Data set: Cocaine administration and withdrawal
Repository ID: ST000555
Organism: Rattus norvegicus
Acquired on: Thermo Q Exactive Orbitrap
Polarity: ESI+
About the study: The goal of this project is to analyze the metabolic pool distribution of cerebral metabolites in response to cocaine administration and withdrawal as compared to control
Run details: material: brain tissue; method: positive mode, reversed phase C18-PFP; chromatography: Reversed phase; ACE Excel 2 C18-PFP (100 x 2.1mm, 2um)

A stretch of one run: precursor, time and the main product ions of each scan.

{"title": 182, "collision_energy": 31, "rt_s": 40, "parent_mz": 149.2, "mz": [130.1, 102.1, 131.1, 103.2, 84.2], "int": [1000, 208, 146, 21, 12]}

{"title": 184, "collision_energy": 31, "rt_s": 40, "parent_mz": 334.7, "mz": [261.0, 173.1, 99.1, 163.1, 243.1, 148.2, 155.0, 317.1, 145.1, 172.2], "int": [1000, 182, 70, 54, 43, 33, 26, 25, 23, 23]}

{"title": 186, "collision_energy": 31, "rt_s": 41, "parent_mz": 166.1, "mz": [75.1, 149.0, 74.1, 147.9, 131.2, 56.1, 102.2, 120.0, 100.1], "int": [1000, 713, 321, 67, 57, 49, 42, 23, 10]}

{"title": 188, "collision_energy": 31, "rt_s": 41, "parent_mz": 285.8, "mz": [268.0, 90.1, 170.2], "int": [1000, 57, 14]}

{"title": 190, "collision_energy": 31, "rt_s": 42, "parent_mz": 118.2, "mz": [60.1, 59.1, 118.1, 72.1, 100.2, 61.2, 90.2, 99.4], "int": [1000, 465, 224, 37, 23, 21, 15, 13]}

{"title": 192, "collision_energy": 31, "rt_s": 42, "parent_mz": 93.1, "mz": [75.2, 57.1], "int": [1000, 89]}

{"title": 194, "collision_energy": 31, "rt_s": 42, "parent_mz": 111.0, "mz": [83.1, 93.2, 69.1, 68.2, 82.1, 92.2, 111.1, 55.2, 102.7, 84.0], "int": [1000, 924, 406, 365, 249, 185, 119, 88, 83, 70]}

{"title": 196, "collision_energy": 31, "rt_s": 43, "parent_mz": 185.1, "mz": [93.2, 75.1, 57.1], "int": [1000, 29, 11]}

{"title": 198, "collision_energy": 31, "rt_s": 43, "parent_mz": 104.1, "mz": [86.1, 58.1, 104.1], "int": [1000, 310, 13]}

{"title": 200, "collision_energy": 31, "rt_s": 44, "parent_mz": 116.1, "mz": [70.1, 116.2], "int": [1000, 15]}

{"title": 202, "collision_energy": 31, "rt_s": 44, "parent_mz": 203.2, "mz": [158.1, 116.2, 88.2, 159.1, 172.1, 133.2, 70.1, 115.2, 185.2, 117.2], "int": [1000, 575, 384, 70, 63, 63, 55, 54, 39, 25]}

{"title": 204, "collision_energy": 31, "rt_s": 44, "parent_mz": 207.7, "mz": [88.2, 190.1, 189.1, 164.2, 133.1, 180.2, 162.1, 134.2, 103.2, 191.1], "int": [1000, 335, 223, 150, 129, 87, 84, 79, 66, 48]}

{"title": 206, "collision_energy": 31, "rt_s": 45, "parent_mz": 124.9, "mz": [97.1, 81.0, 83.1, 109.0, 107.1, 108.2, 84.2, 96.1, 106.1, 82.2], "int": [1000, 705, 621, 518, 516, 499, 458, 438, 371, 344]}

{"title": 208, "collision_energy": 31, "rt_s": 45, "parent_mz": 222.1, "mz": [204.1, 186.2], "int": [1000, 10]}

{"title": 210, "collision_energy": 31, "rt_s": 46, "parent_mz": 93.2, "mz": [75.2, 57.1], "int": [1000, 64]}

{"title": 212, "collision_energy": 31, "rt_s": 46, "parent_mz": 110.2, "mz": [93.1, 101.2, 81.2, 82.2, 67.1, 83.2, 79.0], "int": [1000, 217, 37, 36, 34, 23, 14]}

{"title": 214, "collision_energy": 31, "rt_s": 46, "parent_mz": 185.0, "mz": [93.1, 167.1, 75.2, 110.2, 57.2, 138.9], "int": [1000, 51, 46, 31, 19, 19]}

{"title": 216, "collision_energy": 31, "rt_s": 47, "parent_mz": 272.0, "mz": [254.9, 93.1], "int": [1000, 59]}

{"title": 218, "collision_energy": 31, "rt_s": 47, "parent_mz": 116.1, "mz": [70.1, 71.2, 116.2], "int": [1000, 12, 11]}

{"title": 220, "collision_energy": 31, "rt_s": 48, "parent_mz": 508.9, "mz": [254.9, 416.4, 346.1, 347.0, 417.1, 325.0, 381.8, 171.1, 419.8], "int": [1000, 310, 98, 96, 96, 44, 32, 20, 11]}

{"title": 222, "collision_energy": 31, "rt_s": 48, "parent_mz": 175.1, "mz": [112.1, 129.0, 157.1, 158.2, 70.2, 116.2, 139.8, 115.2, 113.1, 130.2], "int": [1000, 777, 261, 46, 36, 26, 25, 23, 18, 16]}

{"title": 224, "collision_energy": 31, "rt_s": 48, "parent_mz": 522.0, "mz": [486.7, 325.0, 486.0, 504.6, 342.8, 324.4, 485.4, 342.2, 163.0, 503.5], "int": [1000, 646, 156, 127, 100, 56, 44, 26, 14, 12]}

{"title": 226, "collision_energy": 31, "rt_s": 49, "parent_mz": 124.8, "mz": [107.1, 97.2, 106.1, 96.1, 125.2, 68.2, 81.2, 82.2, 79.2, 69.2], "int": [1000, 913, 412, 238, 215, 207, 177, 143, 83, 80]}

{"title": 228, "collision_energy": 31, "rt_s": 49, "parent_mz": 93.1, "mz": [75.1, 57.1], "int": [1000, 75]}

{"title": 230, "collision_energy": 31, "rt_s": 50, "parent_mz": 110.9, "mz": [93.2, 83.2, 82.1, 111.1, 69.2, 68.2, 67.2, 55.1, 84.2, 78.2], "int": [1000, 830, 448, 186, 179, 166, 145, 57, 48, 37]}

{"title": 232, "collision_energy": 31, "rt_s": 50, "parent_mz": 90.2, "mz": [72.1, 62.1, 61.3, 73.1, 90.3, 60.1, 56.3, 69.5], "int": [1000, 485, 145, 97, 20, 15, 14, 13]}

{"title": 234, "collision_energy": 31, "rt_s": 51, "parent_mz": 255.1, "mz": [123.2], "int": [1000]}

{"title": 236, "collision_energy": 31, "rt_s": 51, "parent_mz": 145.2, "mz": [85.1, 127.1, 99.1, 86.1, 103.2, 98.2, 128.1], "int": [1000, 694, 109, 73, 55, 16, 13]}

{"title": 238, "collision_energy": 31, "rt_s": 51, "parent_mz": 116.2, "mz": [70.1, 84.2, 116.1, 98.2], "int": [1000, 26, 16, 13]}

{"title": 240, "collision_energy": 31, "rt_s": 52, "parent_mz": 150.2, "mz": [131.1, 132.1, 150.1, 133.2, 123.2, 103.1, 90.1, 102.1, 122.2, 107.1], "int": [1000, 988, 566, 452, 355, 287, 156, 101, 99, 88]}
